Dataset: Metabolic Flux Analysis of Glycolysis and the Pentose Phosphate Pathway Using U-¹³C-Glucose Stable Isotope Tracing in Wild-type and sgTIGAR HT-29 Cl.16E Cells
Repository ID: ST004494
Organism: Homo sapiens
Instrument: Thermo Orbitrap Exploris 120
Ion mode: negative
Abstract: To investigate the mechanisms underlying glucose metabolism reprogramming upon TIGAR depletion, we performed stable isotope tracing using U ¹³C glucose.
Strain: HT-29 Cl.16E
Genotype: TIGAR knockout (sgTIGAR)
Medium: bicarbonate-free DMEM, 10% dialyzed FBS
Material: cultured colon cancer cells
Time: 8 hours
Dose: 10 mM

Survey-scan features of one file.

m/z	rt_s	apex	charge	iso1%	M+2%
135.0209	335	2.0e5	-	-	-
261.0485	335	1.7e5	-	-	-
193.0264	335	1.4e6	-	-	-
111.0088	335	8.4e5	-	-	-
663.0818	335	4.2e5	1	41	-
194.0298	335	3.7e5	-	-	-
113.0155	335	3.2e5	-	-	-
723.1042	335	3.1e5	1	34	-
273.9418	335	2.2e5	-	-	-
115.0222	335	2.1e5	-	-	-
656.0576	335	2.0e5	1	59	-
660.5731	335	1.9e5	2	105	-
628.0561	335	1.6e6	1	21	9
634.0763	335	1.2e6	-	-	-
302.5335	335	3.5e5	-	-	-
745.0848	335	3.2e5	-	-	-
637.5876	335	2.8e5	-	-	-
234.0287	335	2.8e5	-	-	-
650.0366	335	2.3e5	-	-	-
576.1121	335	2.2e5	-	-	-
290.0653	335	2.1e5	-	-	-
499.0638	335	2.1e5	-	-	-
652.0572	335	2.0e5	-	-	-
571.0953	335	1.9e5	-	-	-
696.0911	335	1.9e5	-	-	-
87.0087	335	1.9e5	-	-	-
101.0244	336	1.8e6	-	-	-
633.0729	336	1.2e6	-	-	-
309.0553	336	1.2e6	2	42	-
306.5469	336	8.6e5	-	-	-
640.0964	336	6.9e5	-	-	-
112.0517	336	6.5e5	-	-	-
78.9590	336	6.4e5	-	-	-
310.0586	336	4.4e5	2	58	-
719.0430	336	4.4e5	1	53	37
697.0948	336	3.7e5	-	-	-
714.0261	336	3.6e5	-	-	-
308.0520	336	3.5e5	2	60	-
634.5779	336	3.3e5	-	-	-
305.5436	336	2.9e5	-	-	-
657.0752	336	2.8e5	-	-	-
692.0784	336	2.8e5	-	-	-
158.9391	336	2.7e5	-	-	-
718.0874	336	2.5e5	-	-	-
88.0404	336	2.5e5	-	-	-
502.0738	336	2.5e5	-	-	-
632.0696	336	2.4e5	-	-	-
216.9846	336	2.3e5	-	-	-
116.0255	336	2.0e5	-	-	-
646.5766	336	2.0e5	2	91	-
965.1181	336	1.9e5	-	-	-
649.0472	336	1.7e5	1	40	-
203.0866	336	1.5e6	-	-	-
610.0876	336	1.4e6	-	-	-
201.0710	336	9.7e5	1	17	-
635.0796	336	9.0e5	-	-	-
111.0200	336	8.0e5	1	15	20
638.5912	336	6.2e5	1	33	35
507.0904	336	4.9e5	-	-	-
305.0416	336	4.3e5	-	-	-
196.8949	336	4.1e5	-	-	-
306.0452	336	2.9e5	-	-	-
705.9992	336	2.9e5	-	-	-
966.6215	336	2.7e5	1	51	51
635.5809	336	2.3e5	-	-	-
83.0251	336	2.2e5	-	-	-
689.0680	336	2.1e5	-	-	-
968.1273	336	1.9e5	2	71	-
971.1376	336	1.9e5	2	72	-
271.9261	336	1.5e6	1	17	-
96.9696	336	1.4e6	-	-	-
639.0929	336	1.0e6	-	-	-
172.0008	336	4.5e5	-	-	-
130.0874	336	3.2e5	-	-	-
168.9812	336	2.3e5	-	-	-
505.0842	336	1.9e5	-	-	-
964.1138	336	1.9e5	-	-	-
665.0879	336	1.8e5	1	50	-
193.0264	337	1.3e6	-	-	-
102.0278	337	1.3e6	-	-	-
104.0345	337	1.0e6	-	-	-
147.0210	337	8.6e5	-	-	-
136.8917	337	2.6e5	-	-	-
197.0399	337	2.5e5	-	-	-
114.0188	337	2.4e5	-	-	-
145.0143	337	1.5e6	1	14	-
134.8947	337	7.7e5	-	-	-
103.0311	337	6.7e5	-	-	-
105.0379	337	6.3e5	-	-	-
149.0277	337	5.1e5	-	-	-
231.0622	337	4.5e5	-	-	-
148.0243	337	3.2e5	-	-	-
150.0310	337	3.0e5	-	-	-
740.0675	337	2.0e5	-	-	-
227.9367	337	2.2e5	-	-	-
272.8832	337	1.9e5	-	-	-
116.9286	338	7.4e5	-	-	-
300.0490	338	4.7e5	1	11	-
154.0622	338	1.9e5	1	12	-
308.0759	338	6.2e5	-	-	-
306.0693	338	1.9e5	1	35	-
319.0644	338	3.8e5	-	-	-
320.0679	338	1.8e5	-	-	-
194.9059	339	1.3e6	-	-	-
318.0611	339	7.1e5	-	-	-
195.9058	339	2.2e5	-	-	-
116.9725	339	2.1e5	-	-	-
146.9660	339	1.7e6	-	-	-
143.9915	339	5.3e5	1	3	-
203.0231	339	2.5e5	1	9	-
149.0366	340	3.9e5	-	-	-
305.0231	340	3.1e5	1	9	-
387.0262	340	2.0e5	1	15	-
133.0327	340	2.7e5	-	-	-
201.0255	340	1.6e6	-	-	-
149.0366	340	8.9e5	-	-	-
131.0261	340	6.9e5	-	-	-
151.0433	340	5.2e5	-	-	-
152.0467	340	3.1e5	-	-	-
354.0312	340	2.0e5	-	-	-
134.0361	340	1.9e5	-	-	-
250.0462	340	1.8e5	-	-	-
168.0431	341	7.6e5	1	5	-
116.9286	341	7.1e5	-	-	-
147.0299	341	1.9e6	1	9	-
129.0194	341	1.4e6	1	9	-
133.0328	341	3.4e5	-	-	-
150.0400	341	3.4e5	-	-	-
282.9578	341	3.2e5	-	-	-
132.0293	341	2.3e5	-	-	-
364.9608	341	2.0e5	-	-	-
415.0623	341	1.9e5	-	-	-
366.9908	341	1.8e5	-	-	-
133.0143	341	1.0e6	-	-	-
136.0243	341	3.3e5	-	-	-
85.0295	341	2.3e5	-	-	-
193.0264	341	1.3e6	-	-	-
453.0181	341	5.6e5	-	-	-
113.0155	341	3.1e5	-	-	-
304.0610	341	2.2e5	-	-	-
474.1495	341	2.2e5	-	-	-
87.0087	341	2.0e5	-	-	-
238.9104	341	2.0e5	-	-	-
431.0292	342	1.0e6	-	-	-
426.0126	342	9.6e5	1	11	-
202.9690	342	8.7e5	-	-	-
168.9812	342	3.4e5	-	-	-
232.0130	342	2.3e5	-	-	-
302.0518	342	2.2e5	-	-	-
196.9761	342	1.8e5	-	-	-
280.0616	342	7.0e5	-	-	-
174.9469	342	5.8e5	-	-	-
202.9320	342	4.2e5	-	-	-
275.0448	342	3.9e5	-	-	-
393.1086	342	3.3e5	-	-	-
264.9521	342	3.0e5	-	-	-
382.5503	342	2.5e5	-	-	-
766.1078	342	1.8e5	-	-	-
223.9870	342	1.8e5	-	-	-
338.9887	342	6.5e5	-	-	-
330.8793	342	5.2e5	-	-	-
804.2179	342	2.5e5	-	-	-
413.8704	342	2.1e5	-	-	-
398.8861	343	1.7e6	-	-	-
345.0088	343	1.5e6	-	-	-
488.8773	343	9.3e5	-	-	-
298.8583	343	5.0e5	-	-	-
178.9727	343	3.5e5	-	-	-
804.7893	343	2.5e5	-	-	-
88.0404	343	1.9e5	-	-	-
607.0548	343	1.7e5	-	-	-
316.8690	343	1.7e6	-	-	-
260.9391	343	5.0e5	-	-	-
397.8898	343	4.8e5	-	-	-
318.9199	343	4.2e5	-	-	-
706.8126	343	3.6e5	-	-	-
247.0320	343	3.5e5	-	-	-
652.7558	343	3.0e5	-	-	-
316.9095	343	2.4e5	-	-	-
474.8127	343	2.4e5	-	-	-
436.8278	343	1.9e6	-	-	-
412.8697	343	1.4e6	-	-	-
296.8948	343	8.8e5	-	-	-
586.8542	343	4.6e5	-	-	-
160.9297	343	4.4e5	-	-	-
258.9265	343	3.1e5	-	-	-
420.8681	343	2.7e5	-	-	-
548.8153	343	2.7e5	-	-	-
518.8447	343	2.4e5	-	-	-
428.8560	343	2.4e5	-	-	-
782.8072	343	2.3e5	-	-	-
356.8614	343	2.2e5	-	-	-
296.8695	343	2.1e5	-	-	-
280.9466	343	1.9e5	-	-	-
527.0002	343	1.8e5	-	-	-
254.9132	343	9.6e5	-	-	-
534.8048	343	5.5e5	-	-	-
608.8359	343	3.9e5	-	-	-
654.7635	343	3.7e5	-	-	-
554.7789	343	3.1e5	-	-	-
300.9092	343	3.1e5	-	-	-
296.8822	343	2.0e5	-	-	-
619.8267	343	1.9e5	-	-	-
237.9022	343	1.8e5	-	-	-
755.8009	343	1.8e5	-	-	-
412.8822	344	1.7e6	-	-	-
201.0710	344	1.1e6	-	-	-
174.9469	344	1.0e6	-	-	-
510.8589	344	5.0e5	-	-	-
610.7997	344	3.7e5	-	-	-
684.8308	344	3.5e5	-	-	-
178.9602	344	3.2e5	-	-	-
752.7397	344	2.3e5	-	-	-
732.7217	344	2.1e5	-	-	-
514.8275	344	2.1e5	-	-	-
668.8150	344	2.3e5	-	-	-
458.8098	344	2.2e5	-	-	-
116.0255	344	1.9e5	-	-	-
902.7658	344	1.8e5	-	-	-
232.9024	344	4.8e5	-	-	-
556.7867	344	4.3e5	-	-	-
352.8611	344	2.8e5	-	-	-
641.8082	344	2.1e5	-	-	-
188.9533	344	2.0e5	-	-	-
774.7220	344	1.7e5	-	-	-
191.0197	344	1.8e6	1	13	-
193.0264	344	1.2e6	-	-	-
96.9720	344	9.9e5	-	-	-
111.0088	344	8.7e5	-	-	-
676.7457	344	3.1e5	-	-	-
532.8286	344	2.9e5	-	-	-
826.7713	344	2.8e5	-	-	-
96.9049	344	2.5e5	-	-	-
618.7854	344	2.3e5	-	-	-
197.8950	345	1.7e6	-	-	-
234.0286	345	9.1e5	-	-	-
194.0298	345	3.1e5	-	-	-
216.9846	345	2.2e5	-	-	-
777.7829	345	2.1e5	-	-	-
679.8055	345	2.1e5	-	-	-
680.7875	345	1.8e5	-	-	-
728.7953	345	4.9e5	-	-	-
434.8517	345	3.5e5	-	-	-
195.0331	345	5.8e5	-	-	-
540.0539	345	3.6e5	-	-	-
112.0122	345	3.3e5	-	-	-
179.8844	345	2.9e5	-	-	-
87.0087	345	1.8e5	-	-	-
434.8641	345	1.7e6	-	-	-
532.8410	345	1.2e6	-	-	-
630.8184	345	7.4e5	-	-	-
545.0707	345	3.8e5	-	-	-
130.0874	345	3.6e5	-	-	-
265.1479	345	3.6e5	-	-	-
128.0354	345	3.6e5	-	-	-
848.7539	345	2.7e5	-	-	-
194.9004	346	7.2e5	-	-	-
631.7992	346	2.1e5	-	-	-
642.7901	346	1.8e5	-	-	-
152.9863	346	4.1e5	-	-	-
450.8381	346	2.9e5	-	-	-
592.8199	346	2.3e5	-	-	-
336.8874	346	1.5e6	-	-	-
388.0650	346	1.5e6	1	14	-
613.1399	346	1.3e6	1	26	7
622.1701	346	9.0e5	1	64	-
621.1668	346	8.4e5	-	-	-
290.0882	346	7.6e5	1	15	-
198.8932	346	4.8e5	-	-	-
629.1936	347	1.6e6	1	30	36
391.0751	347	1.3e6	1	12	-
616.1499	347	1.1e6	1	18	-
301.1251	347	1.1e6	-	-	-
397.0951	347	9.5e5	1	33	-
618.1566	347	8.2e5	1	43	-
652.8004	347	7.2e5	-	-	-
318.8768	347	6.5e5	-	-	-
293.0983	347	6.3e5	-	-	-
627.1870	347	4.5e5	-	-	-
620.1633	347	4.0e5	-	-	-
299.1184	347	3.9e5	1	33	-
628.1904	347	3.9e5	-	-	-
750.7772	347	3.5e5	-	-	-
322.0444	347	3.5e5	-	-	-
118.0138	347	3.3e5	-	-	-
166.9751	347	2.4e5	-	-	-
327.0613	347	2.2e5	-	-	-
137.0277	347	1.2e6	-	-	-
117.0104	347	8.1e5	-	-	-
674.7829	347	3.1e5	-	-	-
668.7745	347	2.0e5	-	-	-
870.7361	347	2.0e5	-	-	-
298.9892	347	1.7e5	-	-	-
554.8229	347	7.6e5	-	-	-
296.9825	347	3.5e5	-	-	-
174.9884	347	2.3e5	-	-	-
570.7973	347	2.2e5	-	-	-
433.1060	347	1.8e5	-	-	-
296.8201	347	1.7e5	-	-	-
456.8462	348	7.2e5	-	-	-
576.8051	348	3.5e5	-	-	-
772.7598	348	3.2e5	-	-	-
554.8104	348	2.8e5	-	-	-
241.9870	348	2.1e5	-	-	-
472.8200	348	1.8e5	-	-	-
238.9770	348	2.7e5	-	-	-
333.9545	348	1.9e5	-	-	-
247.0320	348	3.1e5	-	-	-
334.9580	348	2.3e5	-	-	-
331.9478	348	2.2e5	1	23	-
88.0404	348	2.1e5	-	-	-
278.0317	348	8.6e5	-	-	-
275.0216	348	7.5e5	1	24	-
408.0117	348	7.5e5	1	38	-
277.0283	348	6.4e5	-	-	-
279.0351	348	5.7e5	-	-	-
280.0384	348	4.1e5	-	-	-
402.9948	348	3.6e5	-	-	-
410.0184	348	3.2e5	-	-	-
281.0417	348	3.1e5	-	-	-
274.0253	348	2.2e5	-	-	-
335.9615	348	2.0e5	-	-	-
411.0218	348	1.9e5	-	-	-
141.0170	349	1.5e6	-	-	-
696.0435	349	1.0e6	1	32	42
74.0239	349	7.9e5	-	-	-
691.0267	349	5.5e5	1	11	-
92.0345	349	3.8e5	-	-	-
593.0496	349	3.7e5	-	-	-
718.0254	349	3.2e5	-	-	-
74.9998	349	2.9e5	-	-	-
91.0311	349	2.7e5	-	-	-
90.0278	349	2.0e5	-	-	-
598.0666	349	7.4e5	1	31	-
600.0731	349	3.7e5	1	62	-
210.0285	349	3.2e5	-	-	-
545.9809	349	3.1e5	-	-	-
547.9229	349	1.9e5	-	-	-
119.0171	349	1.9e6	1	3	-
71.0139	349	1.8e6	-	-	-
570.0645	349	1.7e6	-	-	-
565.0478	349	6.5e5	1	16	-
550.9975	349	3.1e5	1	50	-
427.9642	349	3.0e5	-	-	-
203.0230	349	2.5e5	-	-	-
201.0255	350	1.5e6	-	-	-
73.0206	350	1.1e6	-	-	-
241.0119	350	6.5e5	1	14	-
329.9874	350	6.0e5	-	-	-
664.0567	350	3.1e5	1	29	-
809.1024	350	3.0e5	1	41	60
448.0041	350	2.5e5	-	-	-
659.0398	350	2.5e5	-	-	-
660.9826	350	2.1e5	-	-	-
120.9809	350	9.5e5	-	-	-
195.0331	350	6.6e5	-	-	-
639.0002	350	3.5e5	-	-	-
453.0209	350	3.0e5	-	-	-
513.0294	350	2.7e5	1	54	-
508.0127	350	2.6e5	1	51	-
430.0355	350	5.9e5	-	-	-
150.9707	350	3.2e5	-	-	-
637.0579	350	3.1e5	-	-	-
642.0746	350	2.9e5	1	58	36
429.0320	350	2.6e5	-	-	-
760.0910	350	2.2e5	1	74	-
730.0770	350	7.3e5	1	18	-
752.0598	350	6.5e5	1	21	-
308.0054	350	6.2e5	-	-	-
113.0155	350	6.2e5	-	-	-
72.0172	350	5.3e5	-	-	-
197.0397	350	3.7e5	-	-	-
200.9472	350	3.6e5	-	-	-
379.5419	350	2.7e5	2	36	-
387.9717	350	2.3e5	-	-	-
712.0661	350	1.9e5	-	-	-
119.0171	351	1.8e6	-	-	-
232.0105	351	1.4e6	1	8	-
654.0822	351	1.2e6	1	13	-
519.0412	351	1.1e6	1	12	-
73.0206	351	1.0e6	-	-	-
196.0365	351	8.4e5	-	-	-
72.9931	351	6.0e5	-	-	-
194.0297	351	5.5e5	-	-	-
941.1124	351	4.5e5	1	22	-
92.0345	351	3.8e5	-	-	-
403.0535	351	3.5e5	-	-	-
271.9842	351	3.3e5	-	-	-
614.0894	351	3.1e5	-	-	-
80.9633	351	3.1e5	-	-	-
377.0336	351	2.2e5	-	-	-
997.6416	351	2.1e5	-	-	-
274.0085	351	1.9e5	-	-	-
1008.6323	351	1.9e5	-	-	-
88.0403	351	1.9e5	-	-	-
90.0188	351	1.8e5	-	-	-
501.0307	351	1.3e6	1	8	-
865.1180	351	1.2e6	1	21	9
197.0398	351	5.3e5	-	-	-
476.0783	351	3.2e5	-	-	-
